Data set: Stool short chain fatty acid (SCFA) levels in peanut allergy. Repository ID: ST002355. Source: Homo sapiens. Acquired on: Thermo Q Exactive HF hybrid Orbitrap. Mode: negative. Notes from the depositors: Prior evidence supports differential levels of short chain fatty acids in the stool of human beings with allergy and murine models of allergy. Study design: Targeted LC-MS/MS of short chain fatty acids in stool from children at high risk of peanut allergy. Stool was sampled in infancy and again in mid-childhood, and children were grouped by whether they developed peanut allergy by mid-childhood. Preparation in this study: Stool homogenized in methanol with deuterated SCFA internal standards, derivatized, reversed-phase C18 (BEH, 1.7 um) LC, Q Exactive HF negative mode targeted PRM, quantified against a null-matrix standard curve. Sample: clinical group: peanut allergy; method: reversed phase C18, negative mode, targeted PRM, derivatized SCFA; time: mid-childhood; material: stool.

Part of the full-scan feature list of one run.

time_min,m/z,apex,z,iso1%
5.49,367.9060,6.8e3,-,-
5.50,356.8304,8.8e3,-,-
5.50,470.8857,6.9e3,-,-
5.50,176.8997,9.7e3,-,-
5.50,197.8071,9.6e3,-,-
5.50,201.9053,8.8e3,-,-
5.50,189.0759,8.8e3,-,-
5.50,352.8729,8.0e3,-,-
5.50,314.9237,7.9e3,-,-
5.50,452.8715,7.3e3,-,-
5.50,265.9101,7.0e3,-,-
5.51,181.0375,2.7e4,-,-
5.51,460.0282,1.3e4,-,-
5.51,317.9217,8.4e3,-,-
5.51,197.9223,7.1e3,-,-
5.51,365.8886,1.2e4,-,-
5.51,278.0180,1.0e4,-,-
5.51,469.9126,8.0e3,-,-
5.51,172.8669,7.7e3,-,-
5.51,462.8786,7.4e3,-,-
5.51,159.1015,6.9e3,-,-
5.51,250.9153,6.6e3,-,-
5.52,166.0135,7.2e3,-,-
5.52,283.0643,1.6e4,-,-
5.52,392.9512,1.1e4,-,-
5.52,267.8865,9.6e3,-,-
5.52,187.0602,8.7e3,-,-
5.52,388.8737,7.9e3,-,-
5.52,247.8897,7.2e3,-,-
5.53,399.9195,1.1e4,-,-
5.53,249.0314,8.2e3,-,-
5.53,237.9556,6.8e3,-,-
5.53,278.9295,3.1e4,-,-
5.53,290.8731,2.0e4,-,-
5.53,306.9030,1.3e4,-,-
5.53,324.9636,9.2e3,-,-
5.53,369.8607,7.8e3,-,-
5.53,295.1044,7.2e3,-,-
5.53,163.9403,6.9e3,-,-
5.53,306.1204,6.5e3,-,-
5.54,220.9233,8.4e3,-,-
5.54,184.8887,7.9e3,-,-
5.54,203.8436,7.5e3,-,-
5.54,209.0118,7.4e3,-,-
5.54,355.8551,6.5e3,-,-
5.54,238.8705,8.9e3,-,-
5.55,244.0400,1.8e4,-,-
5.55,277.9396,1.3e4,-,-
5.55,320.8906,7.5e3,-,-
5.55,214.1441,6.7e3,-,-
5.55,216.9088,6.7e3,-,-
5.55,294.0342,1.2e4,-,-
5.55,266.9943,8.7e3,-,-
5.55,231.0869,6.6e3,-,-
5.55,299.8504,6.4e3,-,-
5.56,182.0447,1.6e4,-,-
5.56,314.9348,1.3e4,-,-
5.56,203.0917,7.6e3,-,-
5.56,238.0828,1.7e4,-,-
5.56,219.8619,1.0e4,-,-
5.56,197.9222,8.6e3,-,-
5.56,291.8647,8.0e3,-,-
5.56,195.0630,7.9e3,-,-
5.56,304.9061,2.0e4,-,-
5.56,280.9268,8.4e3,-,-
5.56,313.8802,7.7e3,-,-
5.56,306.8584,7.4e3,-,-
5.56,246.9230,6.9e3,-,-
5.57,239.0920,7.0e3,-,-
5.57,310.0209,2.4e4,-,-
5.57,388.0373,1.7e4,-,-
5.57,337.0401,1.2e4,-,-
5.57,295.8814,9.2e3,-,-
5.57,360.1047,9.0e3,-,-
5.57,382.0203,8.6e3,-,-
5.57,158.8918,6.7e3,-,-
5.57,259.1184,6.3e3,-,-
5.58,342.0316,1.7e4,-,-
5.58,189.8697,1.1e4,-,-
5.58,253.0593,8.5e3,-,-
5.58,400.9090,8.1e3,-,-
5.58,186.9113,6.5e3,-,-
5.58,226.9001,6.2e3,-,-
5.58,250.9152,6.2e3,-,-
5.58,314.0992,2.2e4,-,-
5.58,312.0180,8.0e3,-,-
5.58,301.9054,6.8e3,-,-
5.58,295.0253,6.6e3,-,-
5.59,242.8749,9.9e3,-,-
5.59,243.0869,8.7e3,-,-
5.59,273.1341,8.7e3,-,-
5.59,437.8481,8.7e3,-,-
5.59,469.9126,7.3e3,-,-
5.59,241.1077,6.9e3,-,-
5.59,398.8863,6.5e3,-,-
5.59,387.8759,6.2e3,-,-
5.60,366.1780,9.9e3,-,-
5.60,324.9422,7.7e3,-,-
5.60,333.9148,7.7e3,-,-
5.60,373.9048,7.0e3,-,-
5.60,194.9362,6.7e3,-,-
5.60,170.8322,1.2e4,-,-
5.60,231.8627,8.3e3,-,-
5.60,196.8938,6.9e3,-,-
5.60,150.8855,6.9e3,-,-
5.60,152.8825,6.6e3,-,-
5.60,333.8771,6.5e3,-,-
5.61,329.1365,3.0e4,-,-
5.61,384.8933,9.9e3,-,-
5.61,295.1044,9.0e3,-,-
5.61,287.9055,8.0e3,-,-
5.61,375.8434,7.6e3,-,-
5.61,271.1186,7.3e3,-,-
5.61,151.0389,6.7e3,-,-
5.61,284.9156,6.4e3,-,-
5.62,392.1322,1.7e4,-,-
5.62,365.1131,9.7e3,-,-
5.62,383.8511,7.0e3,-,-
5.62,430.9280,7.0e3,-,-
5.62,375.1419,2.4e4,-,-
5.62,235.8615,9.1e3,-,-
5.62,167.8356,8.5e3,-,-
5.62,186.1126,6.4e3,-,-
5.63,257.8188,1.9e4,-,-
5.63,174.9972,1.2e4,-,-
5.63,218.9696,1.1e4,-,-
5.63,323.9001,9.6e3,-,-
5.63,345.9014,9.2e3,-,-
5.63,488.8283,7.7e3,-,-
5.63,168.9475,6.7e3,-,-
5.63,196.9211,6.6e3,-,-
5.63,433.8363,6.4e3,-,-
5.63,209.8330,2.8e4,-,-
5.63,331.0892,9.2e3,-,-
5.63,236.9358,8.4e3,-,-
5.63,164.0455,8.2e3,-,-
5.63,368.9190,7.5e3,-,-
5.64,255.8217,1.7e4,-,-
5.64,462.8786,7.8e3,-,-
5.64,274.9600,7.4e3,-,-
5.64,460.8566,7.0e3,-,-
5.64,243.1233,6.9e3,-,-
5.65,271.9069,6.3e3,-,-
5.66,294.8847,1.8e4,-,-
5.66,324.0945,1.1e4,-,-
5.66,319.8887,8.0e3,-,-
5.66,246.9230,7.1e3,-,-
5.66,411.8933,9.6e3,-,-
5.66,168.9475,7.9e3,-,-
5.66,306.8583,6.9e3,-,-
5.67,365.8886,1.2e4,-,-
5.67,384.8746,1.0e4,-,-
5.67,345.8639,8.9e3,-,-
5.67,173.0445,8.3e3,-,-
5.67,312.8753,7.3e3,-,-
5.68,369.9053,1.0e4,-,-
5.68,254.9052,9.5e3,-,-
5.68,306.8771,8.0e3,-,-
5.68,333.1209,1.4e4,-,-
5.68,462.8788,8.2e3,-,-
5.68,237.9556,7.9e3,-,-
5.69,291.8742,8.8e3,-,-
5.69,187.8878,8.8e3,-,-
5.69,332.9158,6.8e3,-,-
5.69,174.9328,6.6e3,-,-
5.69,298.8870,1.8e4,-,-
5.69,306.1020,1.5e4,-,-
5.69,227.0530,1.2e4,-,-
5.69,192.9702,8.0e3,-,-
5.70,233.1168,1.5e4,-,-
5.70,421.1661,1.1e4,-,-
5.70,411.8543,1.1e4,-,-
5.70,166.0134,9.2e3,-,-
5.70,271.0643,1.9e4,-,-
5.70,240.9243,1.6e4,-,-
5.70,430.8603,1.3e4,-,-
5.70,177.9046,1.2e4,-,-
5.70,390.8737,9.8e3,-,-
5.70,464.8688,9.5e3,-,-
5.71,207.0114,1.5e4,-,-
5.71,159.9808,1.0e4,-,-
5.71,186.9113,1.0e4,-,-
5.71,296.8899,2.9e4,-,-
5.71,175.9677,1.7e4,-,-
5.71,217.1074,1.4e4,-,-
5.71,159.9640,1.3e4,-,-
5.71,343.0009,1.2e4,-,-
5.71,352.8729,1.0e4,-,-
5.72,396.1622,2.6e4,-,-
5.72,403.8780,1.4e4,-,-
5.72,182.8990,1.2e4,-,-
5.72,257.1027,1.1e4,-,-
5.72,469.9122,9.2e3,-,-
5.72,312.9350,8.8e3,-,-
5.72,388.8735,8.2e3,-,-
5.72,262.0753,2.1e4,-,-
5.72,174.9137,2.0e4,-,-
5.72,316.8965,2.0e4,-,-
5.72,234.0426,1.7e4,-,-
5.72,288.9529,1.4e4,-,-
